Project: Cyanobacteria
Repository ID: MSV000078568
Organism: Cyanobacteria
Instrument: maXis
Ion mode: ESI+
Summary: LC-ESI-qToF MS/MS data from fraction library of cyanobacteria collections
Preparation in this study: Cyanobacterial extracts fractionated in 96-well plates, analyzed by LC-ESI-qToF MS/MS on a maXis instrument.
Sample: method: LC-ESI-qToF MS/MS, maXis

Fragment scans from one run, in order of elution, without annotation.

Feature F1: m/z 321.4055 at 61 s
162.9733:999 180.9852:826 240.9868:549 279.1947:445 217.1948:371 132.0904:293 191.1402:288 269.1901:288 262.9594:272 177.1208:267 164.9669:262 300.8822:262 181.9806:256 258.8557:256 123.1180:251 164.8898:246 245.1222:246 261.2197:241

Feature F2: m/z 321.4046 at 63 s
162.9723:999 240.9878:444 279.2293:335 241.9904:199 277.2166:191 242.9889:183 163.9769:177 280.2394:162 139.1094:123 164.9771:121 224.9714:117 138.1373:115 205.8361:115 107.0827:107 181.0076:103 209.1560:99 95.0888:97 164.9204:97

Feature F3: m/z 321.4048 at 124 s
279.2295:999 162.9726:540 240.9870:339 183.1365:321 180.9831:317 256.7220:226 279.1582:200 137.0965:193 135.1074:190 280.1930:190 109.0272:186 244.9775:186 259.0479:186 153.1235:179 261.2198:179 279.0120:179 181.9994:171 243.2135:171

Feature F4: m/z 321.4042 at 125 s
279.2291:999 162.9728:578 240.9871:492 259.0052:311 279.1967:308 237.1762:250 180.9842:226 243.2090:223 261.2215:211 95.0869:202 205.1602:186 139.1517:180 319.2177:177 177.0096:174 287.2635:174 278.2214:171 123.1192:150 243.0862:150

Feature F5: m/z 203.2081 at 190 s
165.1246:999 162.9741:564 201.1226:333 180.9836:260 171.0340:248 156.9807:232 127.9798:227 137.0610:223 151.0944:223 183.1419:215 119.0984:211 201.0548:211 153.0571:207 165.0932:207 60.0272:203 138.0813:203 158.0569:203 191.0771:203

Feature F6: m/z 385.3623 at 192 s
203.1046:999 204.1050:140 207.1011:127 221.1101:118 140.0732:116 195.1020:109 229.0812:102 219.1695:98 369.1354:98 207.1369:96 98.9748:94 149.0859:90 283.2147:90 310.1007:89 179.0456:87 297.1632:87 178.1204:85 201.0842:85

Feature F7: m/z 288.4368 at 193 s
273.1838:999 248.1309:590 175.1157:368 247.1262:336 145.1073:304 245.1907:300 202.0970:295 177.9797:291 135.1259:277 214.0834:250 144.0999:245 149.0905:245 191.1044:241 212.0887:232 144.9840:227 201.1280:227 183.1149:222 193.1201:222

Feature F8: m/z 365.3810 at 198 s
207.0990:999 261.1452:155 319.1503:132 208.1023:100 331.1888:59 205.0837:56 301.1389:36 320.1580:35

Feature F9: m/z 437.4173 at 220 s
359.2242:999 435.2636:952 303.1537:740 290.1674:729 435.2316:717 253.1166:682 247.1728:647 426.3653:647 375.1879:635 435.1935:623 143.0628:611 374.1443:600 273.0325:588 344.6931:576 377.2021:576 382.1175:564 391.2523:564 182.1120:553

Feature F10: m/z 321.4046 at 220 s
133.0993:999 124.0845:916 122.0628:833 223.1637:791 243.1203:777 140.0802:763 169.1014:749 233.0944:735 277.2168:707 279.2380:707 303.2368:694 153.0201:652 291.1306:652 145.1054:638 151.1494:638 191.1389:624 243.1730:624 288.2085:624

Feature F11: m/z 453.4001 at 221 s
310.9099:999 375.0027:837 151.0746:790 411.2363:773 231.0334:757 172.1257:741 361.2047:741 437.9618:741 239.1626:725 418.2618:725 261.1139:709 272.8779:676 376.1787:676 269.1116:644 151.0404:628 138.0695:612 295.1157:612 319.0875:612

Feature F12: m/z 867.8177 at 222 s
453.1668:999 454.1700:338 455.1671:150 226.9522:44 437.1836:39 510.9266:33 438.2017:30

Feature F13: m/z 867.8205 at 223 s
453.1667:999 454.1699:307 455.1678:198 456.1642:36 438.2031:31 453.2727:30

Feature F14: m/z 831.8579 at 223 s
437.1924:999 438.1958:326 439.1977:135 391.1699:75 253.9594:69 226.9513:66 357.7837:66 265.0056:64 357.2135:63 413.2038:61 415.2080:59 467.6648:58 414.2235:55 417.2037:55 583.0942:55 313.0995:54 285.8559:53 636.8304:53

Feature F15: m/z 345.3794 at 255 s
343.2621:999 133.0851:359 249.1545:335 107.9645:329 304.2227:329 109.8455:323 280.2171:311 305.2517:293 187.1434:287 187.1244:275 135.1171:269 239.1729:269 309.1981:269 272.0811:263 327.1966:263 185.0726:257 195.0722:257 215.0575:257

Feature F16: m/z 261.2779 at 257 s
259.1131:999 217.0900:654 138.0888:643 219.9781:609 181.0832:574 109.1003:551 258.2840:551 155.1048:539 223.1081:539 176.0296:528 182.1261:505 237.9775:505 134.9830:494 198.0063:494 187.1489:482 219.0964:482 243.1615:482 245.1199:482

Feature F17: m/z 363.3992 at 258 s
303.1576:999 262.1523:719 276.1660:474 317.1709:470 234.1181:436 221.1130:408 248.1387:394 345.1976:384 304.1598:339 195.0944:311 133.0621:266 261.1427:259 346.2107:218 246.1208:207 203.1128:201 347.2144:197 361.1919:194 139.1029:190

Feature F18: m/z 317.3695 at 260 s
315.2259:999 299.1996:214 315.1852:205 301.2166:181 313.1327:178 225.1846:169 285.1917:163 189.1629:160 216.0773:157 162.9777:154 271.1241:154 167.0668:151 279.2314:151 219.1501:147 232.9317:147 179.0705:145 282.1960:145 147.1215:141

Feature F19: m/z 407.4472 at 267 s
263.1615:999 361.1925:951 339.1883:701 323.1288:693 341.2281:653 405.2202:596 137.0563:564 363.1602:548 347.2263:540 333.2004:508 207.1754:491 405.1873:491 405.2945:483 274.1497:475 283.0977:475 115.0735:467 323.0966:467 321.2397:459

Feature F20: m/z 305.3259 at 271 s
303.1915:999 205.0840:675 163.1125:614 285.1785:513 179.0682:452 119.0861:445 145.0984:445 257.0742:432 247.1306:392 123.0746:385 197.1315:364 255.1925:351 212.1475:344 212.2431:344 269.8940:338 238.1868:331 273.1921:317 147.0894:311

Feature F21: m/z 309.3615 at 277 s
235.1305:999 194.1261:818 291.1974:722 121.0622:659 307.1876:583 149.0936:527 145.1042:520 178.9449:354 159.1194:340 174.0395:340 111.1168:333 123.0742:333 250.2105:333 155.1641:326 230.8830:326 277.2101:326 289.1287:326 209.1064:319

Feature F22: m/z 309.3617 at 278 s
235.1288:999 121.0618:350 165.0518:246 291.1912:246 194.1257:237 223.1299:189 236.1344:189 293.2109:155 307.1875:139 277.2275:126 147.1236:122 167.0894:118 292.2265:117 200.0634:115 251.1271:107 208.1002:105 264.2125:104 221.1174:102

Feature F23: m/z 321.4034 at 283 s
279.2326:999 110.1041:572 319.1790:488 219.1024:412 123.1130:404 215.0398:397 265.2135:381 148.1113:374 319.2356:366 216.1235:359 280.2350:359 295.1474:343 307.1581:336 121.0651:305 225.1541:305 260.2859:305 155.1022:297 235.1041:297

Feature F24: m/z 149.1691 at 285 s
135.1056:999 134.0953:856 133.1010:291 136.1085:291 110.0623:263 120.0778:225 122.0939:203 114.0892:198 132.0107:198

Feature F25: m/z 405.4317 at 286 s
294.1743:999 264.1697:932 263.1612:909 361.1980:887 275.1624:820 229.0722:764 305.1776:764 186.9883:685 246.1207:595 193.1153:584 221.1215:573 318.1796:573 343.2442:573 308.1110:550 385.2794:550 117.0687:539 285.1408:539 320.1736:539

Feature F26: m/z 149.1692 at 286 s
135.1029:999 134.0961:284 109.0732:188 121.0368:188 124.0429:181 136.1087:177 125.1065:173 132.0017:173 103.0521:169 123.9631:161 106.0751:158 107.0712:158 117.0663:158 91.0511:146 121.8743:142 142.1439:142 124.0163:135

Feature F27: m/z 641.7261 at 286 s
333.2056:999 355.1842:595 246.1593:363 331.1823:330 356.1831:231 287.1570:225 334.2106:218 227.0998:140 335.2106:130 315.1916:124 217.0850:122 357.2015:120 211.1397:119 217.1339:119 70.8878:111 333.1283:111 253.1270:109 221.1178:107

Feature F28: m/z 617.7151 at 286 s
333.2033:999 309.2032:600 331.1824:279 246.1572:181 334.2081:174 332.1895:149 305.1696:137 335.2028:121 207.0973:95 313.1774:85 149.0908:82 235.1263:78 287.1642:75 306.1769:71 217.0891:70 364.1311:68 309.1456:66 315.1931:65

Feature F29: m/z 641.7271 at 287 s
333.2035:999 355.1844:350 334.2047:253 246.1581:198 287.1597:198 331.1838:140 315.1931:131 207.0982:127 217.0808:100 337.1702:98 229.0821:85 332.1868:84 267.1269:76 288.1569:75 206.1286:64 268.1402:64 335.2019:61 247.1284:61

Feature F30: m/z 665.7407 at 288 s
355.1847:999 337.1741:312 356.1902:303 268.1378:170 269.1543:141 217.0813:140 663.3816:128 227.1022:101 566.0340:94 358.2104:89 325.1689:87 160.9873:85 353.1601:85 289.1900:84 323.1961:84 483.1392:84 111.0394:82 319.3235:82

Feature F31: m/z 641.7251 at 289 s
333.2034:999 355.1835:307 334.2042:201 207.0999:189 246.1585:163 287.1620:130 315.1920:101 331.1844:100 206.1267:87 337.1733:78 356.1893:63 247.1630:56 332.1859:55 229.0785:54 205.1204:50 268.1428:46 316.1948:46 335.2075:46

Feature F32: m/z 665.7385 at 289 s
355.1860:999 356.1884:357 337.1750:327 338.1706:183 267.1297:160 285.1503:150 268.1439:147 227.1028:116 229.0847:88 333.2158:72 261.2663:70 357.1915:70 147.0023:69 381.2006:69 379.1267:67 356.2417:66 227.1441:65 155.0331:64

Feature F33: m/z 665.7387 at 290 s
355.1850:999 337.1788:319 229.0813:217 356.1879:155 268.1377:122 338.1835:121 333.1967:115 227.1021:107 309.1397:97 357.1985:80 257.1036:66 228.1095:63 188.0920:61 297.1397:60 359.2227:59 350.9841:58 333.2314:57 381.2029:57

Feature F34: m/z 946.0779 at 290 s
349.1682:999 331.1580:835 309.1361:381 355.1843:374 291.1257:346 367.1783:343 635.3809:342 229.0746:335 350.1739:315 211.0640:291 332.1594:285 269.1059:257 297.1384:226 279.1250:225 503.2627:206 665.3974:200 223.0651:196 641.3961:195

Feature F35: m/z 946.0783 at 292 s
349.1685:999 331.1584:557 291.1254:411 503.2689:370 355.1822:360 229.0752:313 251.0950:289 332.1627:285 367.1799:283 325.1650:223 313.1690:215 665.3990:208 241.0724:196 635.3824:192 350.1763:179 543.3067:177 641.3858:177 211.0629:170

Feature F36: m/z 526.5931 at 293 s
509.3750:999 509.3597:856 516.8465:725 291.1932:680 511.3725:680 275.1989:615 235.0941:604 229.2027:593 251.2065:582 257.1999:582 293.2201:582 298.0295:571 131.0833:560 182.1076:560 247.2147:560 471.3460:560 277.2164:549 137.1320:538

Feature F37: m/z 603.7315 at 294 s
291.1921:999 315.1913:495 275.1972:339 257.1872:203 293.2077:168 276.2017:160 292.1953:151 333.2003:147 487.3393:133 155.1073:130 133.1004:128 277.2139:127 131.0838:123 349.1612:114 294.2153:112 171.1019:106 235.1649:105 173.1316:104

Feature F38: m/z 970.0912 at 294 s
331.1569:999 349.1678:842 355.1846:440 367.1781:373 543.2990:289 229.0767:281 665.3972:265 251.0927:259 309.1342:254 291.1264:202 350.1713:194 641.3710:170 337.1731:168 332.1626:159 269.1042:150 623.3605:150 503.2627:141 664.3922:120

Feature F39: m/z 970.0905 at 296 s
349.1676:999 331.1570:777 355.1843:446 367.1773:348 291.1277:278 251.0941:268 665.3994:249 641.3682:243 350.1671:203 337.1756:177 543.3024:176 229.0772:176 309.1377:157 663.3834:155 368.1826:153 332.1606:148 269.1069:141 241.0764:115

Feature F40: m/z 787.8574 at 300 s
405.2237:999 406.2283:198 275.1611:130 359.1796:117 407.2679:105 407.2364:91 387.2195:74 290.1811:47 305.1638:44 401.2220:44 408.2330:40 360.1860:38 202.1014:35 394.1493:33 375.1793:32 133.0237:32 341.1369:31 403.2502:30

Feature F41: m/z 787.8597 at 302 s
405.2228:999 406.2283:476 359.1828:392 275.1641:233 407.2749:207 407.2239:206 345.1726:84 179.1030:77 289.1793:77 262.1878:76 208.1400:75 317.1670:74 407.1591:70 290.1761:69 333.1953:69 389.2378:67 318.1795:62 62.9195:57

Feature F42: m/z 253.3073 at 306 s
179.1414:999 222.1609:132 180.1459:127 95.0487:122 122.0747:103 148.0514:103 181.1551:103 193.1519:103 137.0589:100 190.0757:94 193.0800:94 110.0691:91 217.2036:89 221.1637:89 147.0775:88 210.1183:88 105.0697:86 134.0766:86

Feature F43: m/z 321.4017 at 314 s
319.2257:999 319.1841:343 241.1996:338 111.0796:308 254.7323:298 275.1295:298 95.0857:283 279.2289:283 183.0840:273 289.1978:273 183.1324:268 207.1242:268 280.9014:268 192.8867:258 233.1479:254 251.1631:254 160.0921:249 230.2045:249

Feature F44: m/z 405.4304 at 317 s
359.1815:999 360.1848:318 330.1783:196 361.1964:158 329.1687:135 208.1414:111 387.2111:104 275.1555:88 403.2351:87 257.1157:82 291.1527:81 347.1805:73 173.0599:67 174.0926:65 301.1735:65 349.9378:65 135.1243:64 159.1150:64

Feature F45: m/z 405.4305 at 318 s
359.1836:999 360.1889:277 330.1806:258 275.1607:167 301.1776:144 291.1550:84 331.1787:84 329.1740:79 208.1416:76 403.2433:76 317.1380:73 387.2155:71 302.1856:64 403.2096:63 327.2331:61 317.1793:57 223.1298:50 334.1649:50

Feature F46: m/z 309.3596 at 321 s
179.0674:999 247.1289:115 307.1902:99 180.0676:95 181.0824:72 201.0450:71 208.1018:71 239.1585:66 291.1863:65 151.0955:62 213.0558:59 229.9933:59 290.8818:57 105.0678:55 207.0928:55 263.1357:55 177.1619:54 178.0554:54

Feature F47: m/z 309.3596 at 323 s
179.0672:999 180.0690:121 247.1295:101 307.2236:87 307.1555:86 291.1975:75 205.1703:71 295.0839:70 223.1535:68 235.1388:62 233.1539:61 273.1464:61 177.1592:59 220.0321:57 167.1109:56 227.9521:56 274.1502:56 131.0872:55

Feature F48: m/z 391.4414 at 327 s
345.2023:999 207.0968:702 275.1638:371 389.2335:330 315.1894:312 373.2352:307 374.2391:268 208.1100:229 277.1796:208 349.1624:204 321.2461:197 149.0225:183 344.2035:183 346.2025:174 357.2429:170 302.1822:165 303.1929:158 248.1722:151

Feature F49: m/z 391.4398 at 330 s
207.0978:999 345.2064:845 389.2309:658 373.2327:553 374.2382:501 249.1440:391 275.1651:339 356.2367:316 231.1402:277 237.1449:277 347.2055:237 208.0999:222 375.2497:197 149.0230:189 191.1066:184 303.1921:184 224.1732:172 376.2604:172

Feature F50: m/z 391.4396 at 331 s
389.2306:999 207.0985:958 345.1996:868 249.1436:519 373.2373:468 374.2408:344 248.1694:234 356.2337:231 250.1498:210 346.2061:210 275.1700:202 315.1895:190 347.2100:190 349.1776:190 237.1466:180 303.1971:180 289.1769:178 208.1029:166

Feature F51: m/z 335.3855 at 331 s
206.1290:999 165.0523:369 135.0785:292 275.1985:249 333.1974:161 157.1004:154 173.1325:122 201.1287:109 333.2352:106 251.1340:99 169.1246:97 149.0985:96 128.0652:93 136.0850:93 147.1321:93 207.1327:93 277.2349:93 133.1076:91

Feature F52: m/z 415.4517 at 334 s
233.1142:999 335.2159:350 269.1524:249 193.0805:242 328.1982:181 234.1177:178 207.1261:160 247.1318:157 194.0812:151 336.2205:139 355.1865:129 373.1998:129 397.2366:129 369.2029:124 413.2714:108 398.2368:106 206.1233:104 172.9493:103

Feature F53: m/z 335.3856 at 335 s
206.1275:999 135.0769:231 247.1288:226 205.1205:74 207.1311:59 333.2426:49 136.0811:43 333.2034:40 277.2162:34 223.1334:33

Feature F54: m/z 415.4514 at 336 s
233.1145:999 335.2206:321 193.0817:269 206.1280:207 269.1504:193 234.1205:188 413.2609:141 233.1432:131 339.2538:131 369.2015:128 370.2050:116 317.2040:113 194.0862:107 193.1116:105 397.2341:105 177.0867:103 136.0409:96 231.1433:96

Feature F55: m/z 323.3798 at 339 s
321.2387:999 163.1091:165 221.1156:128 151.1482:122 203.0916:120 265.2108:114 161.1358:110 109.1017:108 159.1202:106 261.2228:106 184.1020:104 265.1363:102 291.3088:102 149.0909:98 154.1692:98 166.0930:98 251.1024:98 289.2208:98

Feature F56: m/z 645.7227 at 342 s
335.2197:999 207.1000:294 247.1298:199 317.2083:165 336.2255:162 264.1328:70 318.2158:66 248.1348:45 321.2286:41 351.1766:36 175.1055:33 197.1027:30

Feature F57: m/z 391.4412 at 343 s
345.2038:999 249.1450:635 346.2078:276 302.1854:243 389.2323:180 373.2333:136 374.2437:124 303.1873:105 289.1756:96 264.1678:93 375.2483:91 250.1497:86 315.1920:70 290.1791:68 277.1775:67 369.1978:63 356.2283:55 349.1498:51

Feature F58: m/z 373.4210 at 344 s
297.1797:999 315.1942:987 371.2269:757 281.1915:342 197.1322:330 131.0835:298 249.1555:298 329.1784:286 248.1532:282 260.1798:258 371.1631:258 369.1942:254 121.0643:238 293.7648:234 161.0955:230 137.0541:226 193.1616:226 310.6970:226

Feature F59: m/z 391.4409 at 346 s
345.2025:999 302.1840:429 304.1996:390 374.2379:307 346.2088:285 277.1758:252 373.2333:236 303.1903:210 389.2264:185 289.1763:137 305.2054:131 249.1464:122 349.1918:111 265.1705:96 287.1965:83 333.2114:80 264.1685:78 344.1918:74

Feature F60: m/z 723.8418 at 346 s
373.2351:999 374.2362:381 375.2480:205 391.2492:142 229.0849:56 376.2580:54 331.1903:51 357.2001:44 289.1823:44 377.3578:35 409.2500:34 415.2460:34 261.1013:33 282.0578:32 371.1803:32 427.2526:32 330.1895:30 392.2440:30

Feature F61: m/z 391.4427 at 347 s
345.2032:999 304.2002:874 374.2425:480 289.1762:371 373.2369:313 305.2055:258 249.1464:217 302.1826:217 346.2064:204 277.1746:197 261.1819:179 349.1967:156 203.1033:146 389.2290:146 276.1714:141 273.1807:101 303.1929:99 207.1341:96

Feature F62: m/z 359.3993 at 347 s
230.1276:999 271.1270:263 357.2358:234 189.0877:157 135.0807:144 315.1903:134 299.1659:126 341.2098:126 280.2391:122 150.0665:118 197.1284:118 229.0818:116 339.2354:114 282.1909:110 291.1984:106 191.0718:104 247.1314:104 161.1020:102

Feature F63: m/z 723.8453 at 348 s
373.2343:999 374.2370:265 375.2481:101 391.2447:39 331.1907:30 376.2534:30

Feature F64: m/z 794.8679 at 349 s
722.4099:999 391.2435:538 392.2407:429 305.2213:422 255.8740:397 276.1342:352 723.4169:352 494.2558:314 374.2419:307 511.3007:307 584.3351:307 183.1086:301 299.1518:301 322.1508:301 767.4675:301 367.2147:294 443.1988:294 128.9551:288

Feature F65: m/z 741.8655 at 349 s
391.2451:999 373.2358:681 392.2490:330 374.2390:212 375.2460:110 393.2515:91 304.2019:86 345.2032:67 289.1772:57 137.0582:42 261.1789:40 303.1992:34 194.1285:32 207.1353:31 397.2427:31

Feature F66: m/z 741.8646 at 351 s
391.2455:999 373.2332:644 392.2488:252 375.2527:157 289.1789:139 304.1983:109 374.2390:96 156.0381:53 263.0890:49 331.1872:48 179.1006:46 290.1793:45 393.2493:40 371.2258:40 207.1345:39 124.0512:38 377.2523:36 345.2053:35

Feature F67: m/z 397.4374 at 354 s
313.1753:999 289.1750:433 231.0646:420 134.9992:413 236.9718:393 334.1531:353 107.0486:333 133.1011:333 169.0990:320 143.1467:313 314.1751:313 327.1890:313 339.1834:313 187.1488:306 379.3123:306 395.2503:306 130.1579:293 132.0977:293

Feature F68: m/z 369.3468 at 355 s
289.1776:999 290.1792:194 313.1814:87 333.2447:83 291.1969:80 273.1882:76 297.0751:68 147.0873:55 171.1006:55 135.1009:51 349.2748:51 274.1883:49 263.0926:49 161.1336:48 367.1461:45 263.1151:44 129.0740:44 221.1333:43

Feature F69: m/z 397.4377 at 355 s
313.1745:999 391.2394:726 296.1364:585 322.2454:575 249.1473:537 129.0492:509 123.0810:490 235.1313:481 381.1514:481 131.0799:462 340.1993:462 368.1743:462 107.0486:452 130.1590:452 187.1081:452 141.0550:443 151.0802:443 339.1946:443

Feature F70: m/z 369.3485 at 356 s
289.1773:999 291.1934:255 290.1804:229 313.1746:180 333.2387:144 207.0977:121 193.1254:105 289.2201:104 349.2416:102 311.1639:100 234.1902:99 169.1301:95 307.1846:92 139.1137:88 357.7625:87 122.0809:85 135.1149:83 227.1740:83

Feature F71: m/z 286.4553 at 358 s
247.1732:999 247.1395:690 185.1268:666 268.2193:666 175.1465:631 217.0608:607 177.1586:583 129.0696:571 210.9837:571 121.0959:559 133.1035:559 204.0171:559 166.0959:547 261.1890:535 156.0851:523 257.1854:523 183.0725:511 240.2282:500

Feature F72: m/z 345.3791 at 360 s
343.2186:999 303.1568:860 325.2169:529 343.2615:496 327.1948:404 243.1183:370 326.2508:364 296.9280:357 170.9280:344 328.2050:344 299.1536:331 235.1167:317 241.2359:317 329.0886:317 221.1543:311 311.3080:311 283.2227:304 137.0924:298

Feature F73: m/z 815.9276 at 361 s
453.2293:999 159.0219:925 373.2499:851 451.2534:832 323.0711:796 767.3974:796 400.9391:758 515.1697:758 772.4430:758 165.0899:740 269.9949:740 303.1863:740 371.1657:722 226.9523:666 250.1638:666 463.1602:666 388.8652:648

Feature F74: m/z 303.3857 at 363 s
301.1411:999 285.2237:646 123.1142:573 301.2153:565 105.0678:392 147.0805:380 117.0672:357 187.1502:357 263.1607:357 201.1291:350 169.1022:331 149.0915:319 121.1012:292 191.1029:284 183.1158:280 219.1353:265 301.0596:265 145.0991:242
